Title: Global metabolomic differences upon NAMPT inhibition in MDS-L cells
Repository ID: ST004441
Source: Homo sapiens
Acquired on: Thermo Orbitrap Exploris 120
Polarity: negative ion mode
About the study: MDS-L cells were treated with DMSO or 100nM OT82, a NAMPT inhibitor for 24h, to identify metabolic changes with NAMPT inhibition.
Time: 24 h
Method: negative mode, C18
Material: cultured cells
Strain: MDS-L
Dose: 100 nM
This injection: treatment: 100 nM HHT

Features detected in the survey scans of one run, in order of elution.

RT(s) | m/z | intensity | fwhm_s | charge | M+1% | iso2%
134 | 136.893 | 9.8e4 | 2 | - | - | -
134 | 766.539 | 9.6e4 | 7 | - | - | -
134 | 841.502 | 9.4e4 | 2 | - | - | -
134 | 447.236 | 9.0e4 | 6 | - | - | -
134 | 140.986 | 8.3e4 | 2 | - | - | -
134 | 367.168 | 7.9e4 | 12 | - | - | -
134 | 153.869 | 7.6e4 | 4 | - | - | -
134 | 295.149 | 7.5e4 | 1 | - | - | -
134 | 433.167 | 7.3e4 | 8 | - | - | -
135 | 716.524 | 1.3e5 | 18 | - | - | -
135 | 751.548 | 9.7e4 | 10 | - | - | -
135 | 698.973 | 9.2e4 | 6 | - | - | -
135 | 444.142 | 6.9e4 | 1 | - | - | -
135 | 468.234 | 5.6e4 | 10 | - | - | -
135 | 393.151 | 1.2e5 | 2 | - | - | -
135 | 165.041 | 9.8e4 | 3 | - | - | -
135 | 287.114 | 9.5e4 | 12 | - | - | -
135 | 844.607 | 6.9e4 | 3 | - | - | -
135 | 399.252 | 9.8e4 | 7 | - | - | -
135 | 131.035 | 8.0e4 | 3 | - | - | -
135 | 74.025 | 6.3e4 | 2 | - | - | -
135 | 911.566 | 2.3e5 | 8 | - | - | -
135 | 397.254 | 2.2e5 | 12 | - | - | -
135 | 611.037 | 1.9e5 | 1 | - | - | -
135 | 588.342 | 1.7e5 | 25 | - | - | -
135 | 136.863 | 1.7e5 | 9 | - | - | -
135 | 859.534 | 1.6e5 | 5 | - | - | -
135 | 579.412 | 1.4e5 | 2 | - | - | -
135 | 699.980 | 1.1e5 | 6 | - | - | -
135 | 867.518 | 1.1e5 | 2 | 1 | 57 | -
135 | 615.360 | 1.1e5 | 31 | - | - | -
135 | 590.339 | 9.6e4 | 10 | - | - | -
135 | 317.161 | 8.9e4 | 4 | - | - | -
135 | 404.328 | 8.8e4 | 2 | - | - | -
135 | 223.028 | 8.6e4 | 4 | - | - | -
135 | 545.264 | 8.2e4 | 8 | - | - | -
135 | 811.532 | 7.7e4 | 3 | - | - | -
135 | 606.380 | 6.1e4 | 2 | - | - | -
136 | 253.142 | 2.7e5 | 2 | - | - | -
136 | 563.248 | 1.8e5 | 9 | - | - | -
136 | 463.166 | 1.7e5 | 2 | - | - | -
136 | 481.115 | 1.2e5 | 9 | - | - | -
136 | 239.126 | 1.2e5 | 2 | - | - | -
136 | 403.138 | 9.7e4 | 6 | - | - | -
136 | 367.358 | 9.6e4 | 13 | - | - | -
136 | 344.170 | 9.2e4 | 3 | - | - | -
136 | 122.025 | 8.8e4 | 2 | - | - | -
136 | 537.311 | 7.5e4 | 2 | - | - | -
136 | 71.014 | 6.0e4 | 2 | - | - | -
136 | 515.235 | 5.7e4 | 5 | - | - | -
136 | 835.534 | 3.9e5 | 5 | - | - | -
136 | 861.550 | 3.2e5 | 5 | 1 | 56 | -
136 | 367.223 | 2.9e5 | 10 | - | - | -
136 | 340.203 | 2.0e5 | 19 | - | - | -
136 | 526.203 | 1.7e5 | 16 | - | - | -
136 | 259.119 | 1.4e5 | 20 | - | - | -
136 | 388.155 | 1.2e5 | 2 | - | - | -
136 | 325.239 | 1.1e5 | 2 | - | - | -
136 | 455.277 | 9.2e4 | 14 | - | - | -
136 | 779.566 | 8.5e4 | 3 | - | - | -
136 | 96.970 | 3.8e5 | 8 | - | - | -
136 | 473.385 | 3.8e5 | 28 | - | - | -
136 | 418.344 | 2.1e5 | 11 | - | - | -
136 | 401.141 | 2.1e5 | 10 | - | - | -
136 | 711.479 | 1.7e5 | 3 | - | - | -
136 | 298.156 | 1.7e5 | 16 | - | - | -
136 | 256.236 | 1.6e5 | 17 | - | - | -
136 | 594.376 | 1.4e5 | 12 | - | - | -
136 | 417.172 | 1.2e5 | 8 | - | - | -
136 | 712.987 | 1.1e5 | 4 | - | - | -
136 | 685.463 | 1.1e5 | 8 | 2 | 100 | -
136 | 864.569 | 8.6e4 | 11 | - | - | -
136 | 521.386 | 7.7e4 | 1 | - | - | -
136 | 321.211 | 6.6e4 | 5 | - | - | -
136 | 472.267 | 6.5e4 | 11 | - | - | -
136 | 201.113 | 6.0e4 | 10 | - | - | -
137 | 888.569 | 3.7e5 | 8 | - | - | -
137 | 427.182 | 2.0e5 | 7 | - | - | -
137 | 236.096 | 2.0e5 | 31 | - | - | -
137 | 255.088 | 1.5e5 | 11 | - | - | -
137 | 699.477 | 1.3e5 | 3 | - | - | -
137 | 239.165 | 1.2e5 | 2 | - | - | -
137 | 521.397 | 8.5e4 | 2 | - | - | -
137 | 149.061 | 7.9e4 | 13 | - | - | -
137 | 612.331 | 7.9e4 | 9 | - | - | -
137 | 590.267 | 7.8e4 | 4 | - | - | -
137 | 495.318 | 7.4e4 | 4 | - | - | -
137 | 203.056 | 6.8e4 | 2 | - | - | -
137 | 186.158 | 5.3e4 | 1 | - | - | -
137 | 550.293 | 5.2e4 | 2 | - | - | -
137 | 583.187 | 1.2e5 | 1 | - | - | -
137 | 299.149 | 9.7e4 | 5 | - | - | -
137 | 721.501 | 9.6e4 | 6 | - | - | -
137 | 199.061 | 8.7e4 | 11 | - | - | -
137 | 843.518 | 8.2e4 | 2 | - | - | -
137 | 587.239 | 7.9e4 | 7 | - | - | -
137 | 457.211 | 6.8e4 | 3 | - | - | -
137 | 289.129 | 6.7e4 | 11 | - | - | -
137 | 320.190 | 6.7e4 | 2 | - | - | -
137 | 269.249 | 6.3e4 | 2 | - | - | -
137 | 327.254 | 3.9e5 | 2 | - | - | -
137 | 611.384 | 1.9e5 | 32 | 1 | 49 | -
137 | 383.280 | 1.4e5 | 2 | - | - | -
137 | 345.168 | 1.3e5 | 6 | - | - | -
137 | 267.144 | 1.1e5 | 6 | - | - | -
137 | 160.038 | 7.7e4 | 4 | - | - | -
137 | 536.406 | 6.7e4 | 4 | - | - | -
137 | 746.514 | 6.1e4 | 3 | - | - | -
137 | 99.926 | 1.7e5 | 4 | - | - | -
137 | 102.957 | 1.3e5 | 5 | - | - | -
137 | 135.971 | 9.8e4 | 4 | - | - | -
137 | 459.351 | 8.5e4 | 6 | - | - | -
137 | 287.994 | 7.6e4 | 10 | - | - | -
137 | 295.228 | 7.2e4 | 4 | - | - | -
137 | 73.030 | 6.3e4 | 6 | - | - | -
137 | 539.326 | 6.3e4 | 12 | - | - | -
137 | 199.098 | 4.8e4 | 3 | - | - | -
138 | 344.175 | 2.1e5 | 7 | - | - | -
138 | 241.181 | 1.8e5 | 2 | - | - | -
138 | 889.572 | 1.5e5 | 5 | - | - | -
138 | 535.413 | 1.4e5 | 12 | - | - | -
138 | 201.077 | 1.2e5 | 15 | - | - | -
138 | 307.205 | 1.2e5 | 2 | - | - | -
138 | 259.082 | 1.1e5 | 6 | - | - | -
138 | 199.007 | 9.7e4 | 8 | - | - | -
138 | 117.933 | 8.6e4 | 2 | - | - | -
138 | 315.145 | 6.2e4 | 15 | - | - | -
138 | 513.237 | 6.2e4 | 2 | - | - | -
138 | 185.155 | 4.2e5 | 3 | - | - | -
138 | 593.373 | 3.8e5 | 16 | - | - | -
138 | 118.933 | 3.4e5 | 4 | - | - | -
138 | 441.263 | 2.4e5 | 18 | - | - | -
138 | 84.951 | 1.9e5 | 18 | - | - | -
138 | 241.072 | 1.3e5 | 9 | - | - | -
138 | 163.040 | 1.2e5 | 1 | - | - | -
138 | 625.053 | 9.1e4 | 1 | - | - | -
138 | 171.066 | 7.8e4 | 5 | - | - | -
138 | 307.159 | 7.5e4 | 12 | - | - | -
138 | 113.061 | 6.9e4 | 3 | - | - | -
138 | 329.161 | 6.5e4 | 7 | - | - | -
138 | 654.360 | 5.8e4 | 2 | - | - | -
138 | 329.288 | 3.6e5 | 15 | - | - | -
138 | 863.565 | 2.5e5 | 2 | - | - | -
138 | 711.981 | 1.9e5 | 1 | 2 | 81 | -
138 | 527.253 | 1.5e5 | 15 | - | - | -
138 | 337.205 | 1.4e5 | 11 | - | - | -
138 | 393.296 | 1.1e5 | 12 | - | - | -
138 | 485.271 | 1.1e5 | 15 | - | - | -
138 | 860.538 | 1.1e5 | 5 | - | - | -
138 | 724.487 | 1.1e5 | 2 | 2 | 113 | -
138 | 213.077 | 8.4e4 | 18 | - | - | -
138 | 481.302 | 8.0e4 | 6 | - | - | -
138 | 128.960 | 7.7e4 | 12 | - | - | -
138 | 565.245 | 7.6e4 | 7 | - | - | -
138 | 761.517 | 7.5e4 | 2 | - | - | -
138 | 185.118 | 7.4e4 | 7 | - | - | -
138 | 448.167 | 7.1e4 | 2 | - | - | -
138 | 577.433 | 6.1e4 | 6 | - | - | -
138 | 369.259 | 5.9e4 | 8 | - | - | -
138 | 329.124 | 5.6e4 | 2 | - | - | -
138 | 527.199 | 5.4e4 | 3 | - | - | -
138 | 549.290 | 1.3e5 | 16 | - | - | -
138 | 433.335 | 1.0e5 | 8 | - | - | -
138 | 331.140 | 7.5e4 | 5 | - | - | -
138 | 241.996 | 7.1e4 | 4 | - | - | -
138 | 279.164 | 6.4e4 | 3 | - | - | -
138 | 78.959 | 6.4e4 | 6 | - | - | -
138 | 510.263 | 6.0e4 | 8 | - | - | -
139 | 221.155 | 3.3e5 | 2 | - | - | -
139 | 397.226 | 1.4e5 | 8 | - | - | -
139 | 97.066 | 1.4e5 | 5 | - | - | -
139 | 271.192 | 1.1e5 | 6 | - | - | -
139 | 239.060 | 6.7e4 | 7 | - | - | -
139 | 342.173 | 2.5e5 | 4 | - | - | -
139 | 420.154 | 1.8e5 | 4 | - | - | -
139 | 611.329 | 1.6e5 | 14 | - | - | -
139 | 617.482 | 1.5e5 | 14 | - | - | -
139 | 596.334 | 1.5e5 | 1 | - | - | -
139 | 534.354 | 1.4e5 | 13 | - | - | -
139 | 303.109 | 7.1e4 | 7 | - | - | -
139 | 231.139 | 6.3e4 | 1 | - | - | -
139 | 169.051 | 6.1e4 | 13 | - | - | -
139 | 404.328 | 4.6e4 | 1 | - | - | -
139 | 197.155 | 4.1e5 | 2 | 1 | 12 | -
139 | 613.033 | 1.8e5 | 2 | - | - | -
139 | 527.450 | 1.5e5 | 2 | - | - | -
139 | 341.196 | 9.5e4 | 3 | - | - | -
139 | 285.083 | 7.2e4 | 8 | - | - | -
139 | 766.539 | 5.9e4 | 3 | - | - | -
139 | 503.359 | 5.2e4 | 1 | - | - | -
139 | 442.266 | 4.9e4 | 2 | - | - | -
140 | 116.972 | 2.3e5 | 32 | - | - | -
140 | 450.271 | 1.2e5 | 7 | - | - | -
140 | 186.158 | 9.8e4 | 3 | - | - | -
140 | 118.918 | 7.9e4 | 18 | - | - | -
140 | 588.988 | 7.3e4 | 2 | - | - | -
140 | 215.051 | 4.3e4 | 2 | - | - | -
140 | 158.976 | 4.2e4 | 2 | - | - | -
140 | 330.292 | 8.5e4 | 10 | - | - | -
140 | 373.297 | 6.4e4 | 6 | - | - | -
140 | 248.080 | 3.9e5 | 22 | - | - | -
140 | 368.266 | 3.6e5 | 38 | - | - | -
140 | 341.270 | 1.5e5 | 2 | - | - | -
140 | 470.286 | 1.3e5 | 8 | - | - | -
140 | 284.268 | 1.3e5 | 14 | - | - | -
140 | 586.532 | 1.0e5 | 6 | - | - | -
140 | 779.516 | 1.0e5 | 2 | - | - | -
140 | 294.183 | 8.6e4 | 6 | - | - | -
140 | 775.550 | 8.5e4 | 7 | - | - | -
140 | 215.056 | 8.2e4 | 8 | - | - | -
140 | 491.191 | 8.0e4 | 11 | - | - | -
140 | 408.312 | 7.9e4 | 7 | - | - | -
140 | 301.129 | 6.8e4 | 6 | - | - | -
140 | 159.030 | 6.8e4 | 10 | - | - | -
140 | 371.280 | 5.6e4 | 4 | - | - | -
140 | 353.206 | 5.5e4 | 5 | - | - | -
140 | 95.025 | 5.0e4 | 3 | - | - | -
140 | 914.584 | 3.8e4 | 2 | - | - | -
140 | 312.172 | 4.0e5 | 15 | - | - | -
140 | 196.029 | 1.2e5 | 3 | - | - | -
140 | 561.438 | 9.3e4 | 9 | - | - | -
140 | 445.247 | 9.0e4 | 7 | - | - | -
140 | 381.231 | 8.5e4 | 11 | - | - | -
140 | 99.045 | 7.9e4 | 4 | - | - | -
140 | 429.213 | 7.4e4 | 1 | - | - | -
140 | 143.035 | 7.3e4 | 13 | - | - | -
140 | 135.945 | 7.2e4 | 17 | - | - | -
140 | 253.217 | 6.9e4 | 5 | - | - | -
140 | 140.986 | 6.7e4 | 6 | - | - | -
140 | 562.440 | 6.3e4 | 4 | - | - | -
140 | 618.484 | 5.6e4 | 4 | - | - | -
140 | 75.009 | 4.8e4 | 10 | - | - | -
140 | 86.025 | 4.3e4 | 2 | - | - | -
140 | 71.014 | 4.0e4 | 4 | - | - | -
141 | 266.151 | 3.0e5 | 27 | - | - | -
141 | 569.329 | 8.8e4 | 7 | - | - | -
141 | 271.082 | 6.4e4 | 6 | - | - | -
141 | 355.285 | 5.7e4 | 4 | - | - | -
141 | 403.252 | 4.6e4 | 4 | - | - | -
141 | 137.892 | 3.9e4 | 2 | - | - | -
141 | 515.450 | 4.1e5 | 2 | 1 | 41 | -
141 | 83.025 | 3.6e5 | 1 | - | - | -
141 | 166.994 | 2.9e5 | 21 | - | - | -
141 | 180.034 | 2.0e5 | 16 | - | - | -
141 | 310.178 | 1.1e5 | 7 | - | - | -
141 | 491.359 | 1.1e5 | 3 | - | - | -
141 | 227.093 | 8.2e4 | 15 | - | - | -
141 | 223.020 | 7.9e4 | 17 | - | - | -
141 | 511.313 | 5.7e4 | 5 | - | - | -
141 | 413.230 | 4.5e4 | 2 | - | - | -
141 | 341.233 | 4.3e4 | 2 | - | - | -
141 | 201.040 | 3.9e4 | 2 | - | - | -
141 | 299.114 | 3.9e4 | 6 | - | - | -
141 | 297.244 | 4.0e5 | 2 | 1 | 28 | -
141 | 143.071 | 1.5e5 | 22 | - | - | -
141 | 114.020 | 7.5e4 | 5 | - | - | -
141 | 249.078 | 7.3e4 | 5 | - | - | -
141 | 447.236 | 7.1e4 | 4 | - | - | -
141 | 299.259 | 4.8e4 | 2 | - | - | -
141 | 146.962 | 4.6e4 | 2 | - | - | -
141 | 821.545 | 3.9e4 | 2 | - | - | -
141 | 174.049 | 9.9e4 | 9 | - | - | -
141 | 189.040 | 9.0e4 | 42 | - | - | -
141 | 273.134 | 8.2e4 | 14 | - | - | -
141 | 227.129 | 4.6e4 | 2 | - | - | -
141 | 211.134 | 4.2e4 | 6 | - | - | -
142 | 87.009 | 2.8e5 | 12 | - | - | -
142 | 677.449 | 1.2e5 | 8 | 1 | 57 | -
142 | 285.244 | 1.0e5 | 4 | - | - | -
142 | 590.267 | 6.7e4 | 11 | - | - | -
142 | 68.014 | 6.5e4 | 2 | - | - | -
142 | 285.207 | 6.5e4 | 4 | - | - | -
142 | 653.459 | 6.4e4 | 11 | - | - | -
142 | 395.293 | 6.2e4 | 3 | - | - | -
142 | 550.292 | 5.8e4 | 3 | - | - | -
142 | 160.943 | 5.8e4 | 4 | - | - | -
142 | 794.547 | 5.2e4 | 3 | - | - | -
142 | 779.568 | 4.3e4 | 2 | - | - | -
142 | 243.197 | 3.9e4 | 3 | - | - | -
142 | 248.582 | 1.2e5 | 11 | - | - | -
142 | 200.174 | 9.5e4 | 2 | - | - | -
142 | 427.190 | 5.9e4 | 6 | - | - | -
142 | 155.071 | 5.7e4 | 5 | - | - | -
142 | 66.018 | 4.8e4 | 2 | - | - | -
142 | 417.211 | 4.4e4 | 2 | - | - | -
142 | 776.555 | 4.1e4 | 4 | - | - | -
142 | 307.205 | 3.9e4 | 4 | - | - | -
142 | 115.040 | 1.5e5 | 19 | - | - | -
142 | 423.074 | 1.4e5 | 1 | - | - | -
142 | 136.863 | 1.0e5 | 1 | - | - | -
142 | 629.003 | 1.0e5 | 1 | - | - | -
142 | 551.363 | 9.4e4 | 8 | - | - | -
142 | 530.469 | 6.3e4 | 4 | - | - | -
142 | 241.996 | 5.9e4 | 10 | - | - | -
142 | 317.161 | 4.7e4 | 2 | - | - | -
142 | 138.020 | 4.4e4 | 2 | - | - | -
142 | 431.320 | 3.7e4 | 2 | - | - | -
142 | 99.926 | 2.5e5 | 12 | - | - | -
142 | 568.982 | 1.4e5 | 2 | - | - | -
142 | 604.959 | 1.3e5 | 2 | - | - | -
142 | 133.992 | 9.0e4 | 22 | - | - | -
142 | 229.108 | 8.7e4 | 8 | - | - | -
142 | 527.201 | 7.8e4 | 2 | - | - | -
142 | 606.956 | 7.8e4 | 1 | - | - | -
142 | 113.024 | 5.9e4 | 6 | - | - | -
142 | 261.098 | 4.8e4 | 2 | - | - | -
142 | 345.155 | 4.3e4 | 5 | - | - | -
143 | 466.310 | 1.1e5 | 9 | - | - | -
143 | 243.087 | 9.6e4 | 10 | - | - | -
143 | 321.211 | 7.0e4 | 4 | - | - | -
143 | 149.945 | 5.0e4 | 2 | - | - | -
143 | 141.924 | 4.5e4 | 3 | - | - | -
143 | 301.093 | 4.3e4 | 2 | - | - | -
143 | 221.067 | 4.8e4 | 1 | - | - | -
143 | 80.002 | 4.1e4 | 1 | - | - | -
143 | 136.863 | 1.7e5 | 2 | - | - | -
143 | 311.296 | 5.1e4 | 3 | - | - | -
143 | 215.129 | 3.8e4 | 2 | - | - | -
144 | 78.959 | 6.0e4 | 12 | - | - | -
144 | 137.987 | 5.6e4 | 3 | - | - | -
144 | 645.993 | 1.5e5 | 1 | - | - | -
144 | 670.038 | 1.3e5 | 2 | - | - | -
144 | 819.518 | 7.3e4 | 2 | - | - | -
144 | 271.082 | 6.0e4 | 7 | - | - | -
144 | 595.371 | 5.0e4 | 3 | - | - | -
144 | 73.030 | 4.0e4 | 2 | - | - | -
144 | 118.016 | 1.1e5 | 4 | - | - | -
144 | 513.365 | 4.6e4 | 2 | - | - | -
144 | 160.868 | 4.1e4 | 6 | - | - | -
144 | 115.004 | 4.0e4 | 3 | - | - | -
144 | 113.061 | 4.0e4 | 2 | - | - | -
144 | 435.260 | 3.8e4 | 5 | - | - | -
144 | 564.344 | 3.8e5 | 4 | 1 | 43 | -
144 | 168.989 | 1.1e5 | 11 | - | - | -
144 | 194.049 | 1.1e5 | 12 | - | - | -
144 | 515.282 | 5.5e4 | 2 | - | - | -
144 | 599.508 | 5.5e4 | 3 | - | - | -
144 | 231.051 | 4.9e4 | 7 | - | - | -
144 | 79.018 | 4.0e4 | 2 | - | - | -
145 | 136.863 | 1.7e5 | 3 | - | - | -
145 | 283.228 | 8.9e4 | 6 | - | - | -
145 | 311.259 | 7.6e4 | 3 | - | - | -
145 | 175.061 | 7.2e4 | 11 | - | - | -
145 | 201.113 | 6.0e4 | 8 | - | - | -
145 | 257.139 | 5.2e4 | 13 | - | - | -
145 | 295.228 | 7.4e4 | 6 | - | - | -
145 | 128.933 | 5.2e4 | 2 | - | - | -
145 | 122.024 | 4.2e4 | 2 | - | - | -
145 | 250.145 | 3.6e5 | 2 | 1 | 17 | -
145 | 541.466 | 1.7e5 | 2 | - | - | -
145 | 367.285 | 6.9e4 | 2 | - | - | -
145 | 149.945 | 4.5e4 | 2 | - | - | -
145 | 663.506 | 4.4e4 | 3 | - | - | -
145 | 571.326 | 3.7e4 | 5 | - | - | -
145 | 289.093 | 3.5e4 | 2 | - | - | -
145 | 778.560 | 3.4e4 | 2 | - | - | -
145 | 211.170 | 3.9e5 | 2 | - | - | -
145 | 433.335 | 6.6e4 | 11 | - | - | -
145 | 68.014 | 5.3e4 | 1 | - | - | -
145 | 169.087 | 4.6e4 | 6 | - | - | -
145 | 227.074 | 3.6e4 | 5 | - | - | -
145 | 394.299 | 3.0e4 | 2 | - | - | -
146 | 95.952 | 5.9e4 | 4 | - | - | -
146 | 701.539 | 5.4e4 | 11 | - | - | -
146 | 249.985 | 5.2e4 | 5 | - | - | -
146 | 68.002 | 4.4e4 | 6 | - | - | -
146 | 589.336 | 2.0e5 | 21 | - | - | -
146 | 517.394 | 6.8e4 | 15 | - | - | -
146 | 542.469 | 6.5e4 | 2 | - | - | -
146 | 618.485 | 6.5e4 | 4 | - | - | -
146 | 447.236 | 6.5e4 | 4 | - | - | -
146 | 315.109 | 5.4e4 | 3 | - | - | -
146 | 261.098 | 5.0e4 | 1 | - | - | -
146 | 455.277 | 4.6e4 | 3 | - | - | -
146 | 239.093 | 4.4e4 | 7 | - | - | -
146 | 155.035 | 4.2e4 | 3 | - | - | -
146 | 103.957 | 3.4e4 | 3 | - | - | -
146 | 343.177 | 6.4e4 | 2 | - | - | -
146 | 301.129 | 6.0e4 | 3 | - | - | -
146 | 212.979 | 5.2e4 | 3 | - | - | -
146 | 285.207 | 4.8e4 | 9 | - | - | -
146 | 317.161 | 3.6e4 | 3 | - | - | -
146 | 580.359 | 3.3e4 | 3 | - | - | -
146 | 678.451 | 3.2e4 | 1 | - | - | -
147 | 288.778 | 6.4e4 | 5 | - | - | -
147 | 240.077 | 4.9e4 | 3 | - | - | -
147 | 113.061 | 4.1e4 | 4 | - | - | -
147 | 185.044 | 3.9e4 | 7 | - | - | -
147 | 141.924 | 3.4e4 | 2 | - | - | -
147 | 614.358 | 2.5e5 | 32 | - | - | -
147 | 607.443 | 2.3e5 | 1 | - | - | -
147 | 580.339 | 2.1e5 | 2 | 1 | 49 | -
147 | 543.482 | 1.5e5 | 2 | 1 | 38 | -
147 | 613.560 | 1.3e5 | 12 | - | - | -
147 | 113.989 | 6.3e4 | 11 | - | - | -
147 | 536.406 | 6.3e4 | 4 | - | - | -
147 | 381.195 | 5.3e4 | 2 | - | - | -
147 | 279.164 | 5.2e4 | 10 | - | - | -
147 | 511.313 | 4.0e4 | 8 | - | - | -
147 | 505.375 | 3.2e5 | 1 | 1 | 26 | -
